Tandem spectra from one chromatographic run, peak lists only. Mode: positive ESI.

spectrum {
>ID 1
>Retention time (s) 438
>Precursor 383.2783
m/z;abundance
80.9383;73
87.0446;70
151.1466;55
164.9307;121
166.9390;67
173.1319;82
209.1500;76
286.9016;64
306.8640;64
314.8494;55
338.3201;64
338.3520;70
361.0144;67
381.3456;52
383.2761;1000
}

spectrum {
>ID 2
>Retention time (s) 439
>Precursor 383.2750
m/z;abundance
111.1161;88
164.9285;85
198.1825;54
262.9078;130
273.0340;85
283.1265;60
292.9098;63
309.0346;54
323.2577;54
338.3466;66
359.8642;48
381.1360;54
381.3281;60
383.2797;1000
}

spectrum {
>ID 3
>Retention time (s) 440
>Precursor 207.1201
m/z;abundance
83.0527;43
107.0576;44
124.0856;90
148.0673;29
148.0852;231
163.0656;57
165.1129;421
166.0954;86
207.1240;1000
}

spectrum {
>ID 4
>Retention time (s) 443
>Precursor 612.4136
m/z;abundance
115.9626;66
117.0926;156
117.9628;74
133.0853;51
176.1362;72
186.0236;107
213.1109;43
215.1654;51
244.1705;82
267.1534;64
275.9451;77
300.9019;79
325.1658;61
337.1072;97
338.1134;49
348.2809;64
367.2667;41
389.2523;41
390.8294;59
505.3377;51
510.7752;56
514.8402;43
528.4329;46
528.7366;79
532.7534;74
574.8376;64
604.2767;43
608.9373;64
609.9384;105
612.4094;1000
}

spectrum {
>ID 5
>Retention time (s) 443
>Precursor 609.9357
m/z;abundance
101.0954;233
117.0901;1000
131.0721;262
139.0373;194
215.1480;301
233.1850;214
236.8847;184
244.1709;155
258.8642;175
261.9934;233
266.1447;330
271.2108;223
271.3176;252
273.1759;243
288.8677;184
309.1967;175
310.3300;214
311.2957;165
333.2035;233
337.1035;340
340.7344;301
365.1320;184
418.1037;184
448.8153;175
470.7776;165
541.7321;262
570.7013;155
584.7786;194
601.4179;204
606.2128;165
}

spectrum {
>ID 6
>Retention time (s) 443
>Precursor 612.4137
m/z;abundance
81.0302;68
87.0434;39
117.0909;223
186.1253;50
187.1331;75
213.1080;59
215.1483;194
219.0522;61
233.1711;45
268.8579;36
273.1887;117
284.2909;36
296.7971;50
325.2288;36
337.1044;131
365.1347;70
389.2682;63
407.3056;38
409.8859;38
416.7733;41
418.2765;47
436.7608;59
467.0630;38
469.3167;38
491.9354;39
524.8002;70
593.2733;39
594.7515;45
601.4410;41
601.9089;63
610.4469;43
612.4123;1000
}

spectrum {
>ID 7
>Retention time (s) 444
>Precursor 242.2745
m/z;abundance
83.0870;428
125.0967;317
139.0729;476
142.9484;1000
217.9366;333
224.2188;365
}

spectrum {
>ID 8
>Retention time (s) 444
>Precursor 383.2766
m/z;abundance
82.0686;84
143.0122;134
164.9294;77
205.1619;43
273.0255;84
284.8820;98
288.8518;45
310.8691;53
317.9756;62
324.3060;53
341.8149;60
349.2117;53
381.1387;120
383.2761;1000
}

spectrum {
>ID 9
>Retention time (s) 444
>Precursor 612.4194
m/z;abundance
81.0278;57
99.0797;33
115.0742;25
117.0905;106
121.0297;25
134.0852;37
164.9279;46
175.1385;23
187.1256;49
215.1418;42
223.2151;23
233.1746;54
240.9381;22
244.1644;42
266.8753;25
318.7714;30
337.0725;24
337.0993;27
342.8670;41
360.2548;31
385.7967;23
389.6786;25
463.2726;23
545.8619;22
551.9512;25
601.4319;71
601.9322;28
609.9278;62
610.3875;29
610.4255;27
610.9012;30
612.4138;1000
}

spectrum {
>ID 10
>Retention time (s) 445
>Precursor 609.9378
m/z;abundance
99.0795;360
117.0922;680
157.1208;373
175.1346;1000
186.1272;307
215.1363;347
245.0606;267
273.1873;560
316.8548;253
318.9031;427
337.0795;240
380.1738;307
389.2787;480
396.8033;240
399.6735;253
509.2513;293
545.9261;253
568.8549;213
591.4547;360
597.5299;240
601.4319;520
603.4111;227
605.7059;240
606.4141;213
608.3196;213
609.9336;227
}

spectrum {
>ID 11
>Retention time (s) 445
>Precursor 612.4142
m/z;abundance
117.0898;242
146.9993;28
164.9271;30
166.1246;33
175.1209;31
186.1280;38
242.8979;42
244.1668;58
244.8656;25
267.1221;35
271.0812;39
273.1598;32
273.1835;51
283.2727;45
300.2683;30
302.1700;40
322.8632;25
331.2049;28
335.2355;25
337.1006;44
348.2442;25
386.8342;25
406.7571;25
456.3018;31
476.3370;38
512.1611;30
522.7439;25
575.3337;40
601.4136;25
609.9391;85
610.3217;25
610.3846;44
610.4446;39
610.5812;39
610.9140;29
612.4142;1000
}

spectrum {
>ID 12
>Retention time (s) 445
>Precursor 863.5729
m/z;abundance
87.0425;87
117.0806;84
163.1102;118
244.8676;62
270.1387;50
313.2014;56
323.8424;62
336.8295;62
344.8173;59
359.0353;62
362.7818;50
365.1284;59
366.1472;109
372.2148;53
502.8040;59
550.3445;90
570.9926;65
575.0641;90
582.9832;50
664.3067;53
669.5301;90
704.6229;53
715.0259;81
783.8118;65
817.4286;78
817.5722;137
834.4279;65
846.5724;50
859.6138;125
860.9290;84
863.5748;1000
}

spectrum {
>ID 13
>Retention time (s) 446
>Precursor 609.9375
m/z;abundance
99.0816;493
101.0586;247
117.0767;343
117.0899;411
164.9269;288
175.1351;466
186.0243;260
197.0756;315
200.1300;507
215.1493;411
244.1725;1000
260.9161;260
271.2161;397
273.1826;397
276.2102;781
283.2670;370
323.2736;288
331.1929;356
337.1013;343
338.1201;370
339.0377;301
349.2919;438
444.7899;315
447.2945;288
493.1854;301
537.0684;315
566.0798;260
566.1754;301
574.3784;411
602.4162;356
603.1642;534
605.5936;301
607.4064;274
}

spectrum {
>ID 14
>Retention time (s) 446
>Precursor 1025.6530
m/z;abundance
87.0441;148
158.9859;35
180.9051;55
226.1171;35
244.8476;37
261.1031;47
261.1738;43
266.8805;31
285.1730;57
298.9237;51
353.8124;53
386.8408;57
402.1688;33
439.9781;37
449.7867;33
497.0030;35
505.0076;39
532.7632;35
542.7740;31
542.8350;41
581.5656;37
647.6377;53
671.6112;33
682.6875;39
881.0587;33
922.5989;37
923.6225;39
925.4241;31
940.9282;43
979.6533;120
980.6527;112
1019.1050;35
1021.6134;41
1021.7037;65
1021.7424;53
1025.6547;1000
}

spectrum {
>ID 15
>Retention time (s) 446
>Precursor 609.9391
m/z;abundance
101.0575;617
117.0892;717
118.0940;367
164.9306;350
175.1332;1000
197.1961;300
215.1448;867
238.9453;383
245.1635;283
249.1398;367
264.0710;317
266.8764;500
272.0864;350
299.0096;350
302.2024;283
327.3495;433
329.0196;350
329.6889;533
336.8381;500
338.1071;283
357.3243;567
376.8963;483
388.8367;283
392.8131;300
428.7963;367
434.8133;317
437.3009;267
453.2890;383
455.3919;283
545.3687;567
564.9928;350
592.0308;433
592.3652;367
607.6328;283
}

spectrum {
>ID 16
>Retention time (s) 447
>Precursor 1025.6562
m/z;abundance
87.0449;51
117.0540;31
146.0941;32
183.0652;24
207.0992;57
292.1152;26
314.8470;22
316.8069;27
335.4091;27
337.0899;24
412.1122;27
466.5387;24
515.1966;22
542.7818;27
566.7162;24
578.6591;24
580.6239;26
616.9889;31
686.8001;26
799.4450;29
822.5214;24
831.8688;27
833.7611;37
861.0527;35
892.8675;27
922.6029;27
934.6627;26
977.0112;24
979.5430;27
979.6537;37
980.6518;31
981.6558;41
982.6423;37
1000.1331;32
1021.7187;70
1025.6604;1000
}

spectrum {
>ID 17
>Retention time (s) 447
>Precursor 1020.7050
m/z;abundance
87.0449;630
91.0737;151
164.9286;116
203.1265;151
241.0757;171
255.1832;137
284.8963;144
285.2552;130
337.0985;288
352.0266;178
382.8763;158
413.7825;158
455.7544;144
466.7787;116
470.7884;116
486.7843;178
569.3990;144
603.0449;116
609.1342;158
634.3894;116
672.6775;158
692.6639;137
705.1313;192
705.4034;199
803.7198;192
863.5536;233
877.3043;192
927.5984;123
933.6608;158
979.5792;123
979.6523;294
980.5850;151
980.6512;151
982.2667;123
1018.2100;151
1020.7132;1000
}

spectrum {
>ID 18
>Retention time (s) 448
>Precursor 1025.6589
m/z;abundance
87.0425;45
164.9267;30
220.0591;26
233.1774;25
242.8640;24
261.1706;23
274.8277;23
337.1008;31
338.1137;21
377.2480;23
392.4782;30
416.8788;40
427.1779;33
431.6948;21
666.5787;28
684.7140;23
716.8644;25
740.7375;25
769.6169;33
805.5411;34
938.6232;25
941.8281;44
962.9708;25
964.8875;23
979.5649;30
979.6564;83
980.6593;65
980.7063;29
981.5901;24
981.6605;49
983.8281;24
1004.6885;23
1021.7165;73
1022.7067;23
1022.9077;25
1025.6608;1000
}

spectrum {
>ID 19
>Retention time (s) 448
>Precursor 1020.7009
m/z;abundance
87.0443;1000
262.9147;142
270.8997;115
306.8674;149
337.1017;115
357.1824;149
359.2024;243
371.1466;122
399.2307;115
428.7955;169
429.0149;115
459.2608;162
610.1258;108
630.6682;135
639.1094;142
640.7844;108
676.0739;149
727.0140;108
807.0654;108
822.2123;115
834.6355;108
866.8750;135
922.6334;142
923.9349;122
979.6476;331
980.6487;412
981.6943;122
1001.9263;149
1020.7089;905
}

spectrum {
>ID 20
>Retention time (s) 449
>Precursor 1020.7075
m/z;abundance
87.0430;709
138.0559;452
141.0571;269
145.0827;204
159.1356;269
175.1370;247
254.1393;226
313.1898;226
322.0944;290
346.8739;215
386.8144;290
390.8215;247
425.8795;215
488.1603;280
512.8040;290
542.7129;194
571.7212;226
583.8658;226
593.1889;172
606.6602;301
633.6816;204
654.6551;183
662.7603;194
694.3263;247
720.9169;194
749.3121;398
763.4890;204
865.5712;226
921.5191;247
934.4982;194
934.6616;237
979.8735;301
982.8502;183
1017.7100;215
1020.7158;1000
}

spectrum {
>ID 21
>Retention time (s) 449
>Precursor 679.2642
m/z;abundance
87.0411;56
117.0957;50
118.9908;61
142.9503;63
164.9277;56
198.1158;54
243.1031;52
244.8920;38
271.9688;33
313.2815;42
314.9961;52
337.1009;625
337.2035;42
338.1050;125
340.3996;46
365.0738;48
365.1356;1000
366.0878;36
366.1364;310
367.1320;48
368.1486;75
430.9670;44
461.9167;44
471.7731;63
482.2691;42
485.0565;46
524.9277;48
612.7151;36
663.4557;36
677.2410;38
677.4144;213
}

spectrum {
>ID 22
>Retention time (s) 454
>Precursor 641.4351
m/z;abundance
81.0713;50
101.0935;34
117.0877;149
126.0324;50
164.9253;65
175.1328;202
185.1497;34
210.1235;62
233.1679;39
244.1610;45
258.0309;38
262.9000;45
311.6793;57
322.8869;33
331.2021;45
337.1050;48
344.8152;38
360.8169;36
364.8568;41
396.8574;48
430.2834;45
482.3581;34
522.6996;34
620.9235;46
630.4277;33
638.5981;43
638.9256;33
638.9576;41
639.4753;34
641.4418;1000
}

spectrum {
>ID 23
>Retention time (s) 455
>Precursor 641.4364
m/z;abundance
117.0895;134
121.0168;29
135.1039;34
153.0161;43
175.1263;53
176.1381;43
186.1275;64
191.2319;34
215.1473;145
233.1403;32
244.1589;68
244.2285;28
244.9789;29
291.2184;38
297.8159;38
308.8589;34
315.2878;39
336.3405;30
360.2567;36
388.0403;34
392.2753;29
470.9115;28
526.5857;29
625.1950;38
630.4600;89
630.9438;58
631.4540;41
632.4542;29
638.9007;29
638.9560;138
639.1685;28
639.4603;99
639.5449;45
641.4329;1000
}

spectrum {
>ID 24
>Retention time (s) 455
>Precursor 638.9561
m/z;abundance
117.0890;301
121.0621;288
129.0513;301
157.1238;329
175.1354;575
193.1920;274
255.1576;329
272.9102;425
273.1870;877
294.8152;301
298.3079;343
299.7271;438
300.0009;438
302.2063;397
314.8436;370
326.2250;425
345.8205;343
366.1340;301
371.2360;466
430.8008;315
435.4751;411
441.2271;315
463.3772;288
503.3409;466
543.0336;288
547.3426;466
619.0163;315
630.4357;1000
630.9648;575
636.3959;274
636.9778;288
637.3984;274
638.9600;685
}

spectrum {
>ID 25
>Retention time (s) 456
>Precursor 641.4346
m/z;abundance
99.0772;27
101.0943;24
116.0178;25
117.0941;131
118.0919;28
142.9443;28
175.0894;28
175.1283;32
175.1608;32
213.1116;31
215.1426;63
233.1717;47
246.9010;33
266.8729;25
273.1924;31
283.1504;24
292.0197;31
302.2093;52
331.7309;30
337.1012;27
365.1335;55
378.3325;30
426.1104;25
467.0848;44
522.7080;32
563.7846;25
571.5266;28
592.4003;27
602.4241;28
616.8382;25
638.9545;151
639.3763;49
639.4839;51
639.7480;50
639.8768;34
641.4355;1000
}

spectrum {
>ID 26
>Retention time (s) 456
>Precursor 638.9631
m/z;abundance
81.0312;121
99.0819;133
117.0615;127
117.0897;1000
175.1315;146
186.1266;479
215.1456;194
215.2559;127
233.1703;182
244.0665;133
244.1601;267
251.1401;170
253.1228;121
266.8784;164
273.1804;146
301.2219;200
302.7044;139
328.8732;212
337.1064;242
349.2591;127
442.2328;133
443.8741;158
451.9943;182
507.3646;194
520.6951;139
524.7609;182
550.9382;255
592.6390;236
593.2081;146
621.4081;315
623.4169;151
630.9379;194
638.9568;921
}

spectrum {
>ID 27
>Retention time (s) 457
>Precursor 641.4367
m/z;abundance
100.0808;23
115.0743;34
117.0896;111
164.9300;25
169.1954;21
175.1318;56
186.0992;28
215.1460;87
220.2152;21
233.1725;54
238.1402;20
244.1713;62
269.2001;21
273.1106;29
273.1829;60
276.0810;21
311.2803;26
331.1948;24
337.0989;22
338.1030;23
350.2543;20
365.3197;25
366.1340;21
372.2597;21
383.0231;24
407.3091;30
430.2847;23
554.3279;22
591.0311;21
630.9486;69
631.4473;21
633.4030;28
636.0707;24
638.9571;99
639.4713;52
641.4352;1000
}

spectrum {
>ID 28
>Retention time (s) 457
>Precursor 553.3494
m/z;abundance
86.9626;125
87.0433;277
99.0788;94
99.1181;94
164.9318;133
197.1147;137
200.1256;301
203.1328;105
213.1120;117
223.0631;94
242.2932;78
261.1698;98
262.8963;121
287.1878;98
296.3137;78
298.3494;109
299.3629;137
311.3003;78
320.2241;86
359.2171;94
386.7665;82
389.1272;98
417.8666;90
476.3034;94
499.1974;90
529.6664;113
530.3004;105
530.3523;86
550.6376;250
551.2435;215
551.3391;121
551.6249;504
553.3453;1000
}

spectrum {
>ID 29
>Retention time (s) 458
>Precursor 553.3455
m/z;abundance
81.0279;227
87.0451;367
88.0472;47
91.0334;65
200.1185;140
225.0422;54
225.0716;63
229.1432;54
264.8609;61
271.2579;47
283.2630;47
286.9990;47
287.1827;169
316.2022;47
337.0381;86
337.1103;198
371.0637;77
371.0975;56
388.7933;81
390.8156;86
436.9962;54
457.0595;54
488.8858;70
520.9064;52
530.3306;61
530.8397;74
550.3593;59
550.6268;385
550.8180;56
551.6321;214
553.3467;1000
}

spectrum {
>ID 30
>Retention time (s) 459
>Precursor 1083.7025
m/z;abundance
215.1316;71
240.0699;43
243.1348;71
257.7729;50
399.2419;31
400.0638;42
404.7867;31
444.0338;35
453.2460;43
456.7083;40
480.9993;38
534.6818;36
559.5355;33
606.0067;40
622.6492;36
634.1864;33
640.4017;31
656.2488;59
684.9806;38
746.6457;42
791.1627;35
807.5060;36
824.5643;45
850.4167;47
949.6804;31
994.7139;38
1037.7062;57
1038.7012;68
1040.6975;69
1047.1029;50
1047.4285;59
1070.7003;36
1079.8022;50
1080.6804;33
1080.7483;49
1083.7070;1000
}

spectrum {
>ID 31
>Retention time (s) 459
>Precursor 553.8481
m/z;abundance
87.0421;435
89.0468;98
103.0352;130
117.0973;98
175.1320;104
200.1490;114
213.1364;98
223.0631;130
224.0586;135
225.1078;93
234.0965;176
255.1463;202
269.9940;187
274.8665;104
297.3452;135
298.3486;197
301.1627;150
337.0749;119
337.1035;130
337.2144;124
339.2548;135
371.0913;130
395.9048;150
458.0605;109
494.7385;135
509.8087;161
513.7417;130
530.8571;124
534.2745;104
538.0046;161
542.3724;166
550.6339;347
551.3408;104
551.6344;301
553.8454;1000
}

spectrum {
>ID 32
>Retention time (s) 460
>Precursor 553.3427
m/z;abundance
87.0423;143
99.0805;105
115.0721;33
115.9692;34
229.1360;70
237.8406;34
258.1634;49
278.2445;34
282.2758;42
315.2085;34
337.1081;172
357.0370;38
357.1825;47
359.2108;31
360.8704;33
372.2303;45
374.2040;40
418.9386;63
427.8195;54
459.0933;34
498.7948;56
505.2859;61
527.9705;56
530.8398;74
535.1401;40
550.6224;264
551.3889;43
551.5771;34
551.6346;119
553.3481;1000
}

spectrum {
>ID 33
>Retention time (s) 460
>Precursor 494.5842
m/z;abundance
85.0994;339
87.0457;452
99.0788;564
133.0843;371
164.9285;435
182.0568;500
257.0409;419
270.3188;1000
279.2858;629
280.8261;339
281.8231;258
300.9496;387
306.8388;306
412.8235;548
446.4487;387
490.5805;387
492.5653;452
}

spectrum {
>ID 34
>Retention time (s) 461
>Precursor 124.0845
m/z;abundance
78.0344;58
81.0574;69
84.0460;85
116.9699;51
124.0870;1000
}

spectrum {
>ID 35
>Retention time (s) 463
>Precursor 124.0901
m/z;abundance
110.9586;30
115.9441;22
116.9741;61
124.0872;1000
}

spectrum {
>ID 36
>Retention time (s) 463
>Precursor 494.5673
m/z;abundance
142.9511;18
171.0125;15
210.9753;16
261.3143;20
269.1498;17
288.8672;18
301.2799;13
314.8351;14
322.8937;17
329.8429;12
337.1198;17
344.8795;13
386.1899;18
396.0964;15
416.8483;14
429.4091;15
438.7437;11
447.8146;15
455.9807;15
475.2990;29
477.7541;12
478.5399;24
491.3785;13
491.5223;14
494.5639;1000
}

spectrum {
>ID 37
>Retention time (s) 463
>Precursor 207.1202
m/z;abundance
83.0595;89
124.0868;374
125.0688;95
148.0881;259
149.0899;42
165.1129;549
166.0978;212
166.1221;100
190.0932;46
207.1240;1000
}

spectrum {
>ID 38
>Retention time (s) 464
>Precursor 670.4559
m/z;abundance
81.0290;116
99.0792;127
175.1199;111
208.9889;122
240.8714;127
246.1412;148
259.1305;122
268.1284;111
284.2546;132
304.9307;111
331.2254;116
337.1107;95
360.9545;127
454.2238;111
459.2904;106
476.2206;95
581.7589;116
596.4042;101
606.8020;106
622.8243;116
641.4500;111
645.8715;111
651.6486;101
659.4792;106
666.6520;101
667.0355;122
667.6881;111
667.9421;175
667.9878;243
668.4749;217
670.4510;1000
}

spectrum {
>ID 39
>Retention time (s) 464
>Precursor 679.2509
m/z;abundance
149.1893;41
266.8792;36
291.2131;34
295.1545;32
326.8587;40
337.0460;47
337.1053;534
338.1016;54
350.8484;33
356.7529;47
361.3734;30
365.1344;1000
366.1422;121
524.2619;33
618.1723;33
630.4818;40
676.5043;46
677.4088;160
677.6683;44
}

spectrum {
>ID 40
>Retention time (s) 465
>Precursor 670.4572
m/z;abundance
81.0309;37
87.0510;59
105.0346;53
117.0911;102
164.9370;39
175.1265;43
186.1249;140
215.1445;45
223.0708;41
233.1765;55
264.9725;37
269.0460;43
269.1601;77
284.2880;45
285.0883;49
287.2807;41
300.2864;51
302.2119;45
369.2421;45
405.9023;35
418.2537;43
423.3579;45
427.0470;39
447.2516;45
449.2974;43
487.3270;45
505.7900;43
545.3650;41
592.0699;41
607.6991;37
659.4494;39
659.9976;81
667.9741;84
668.6102;57
670.4599;1000
}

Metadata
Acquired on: maXis
Run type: blank
Title: Danone fermentation study
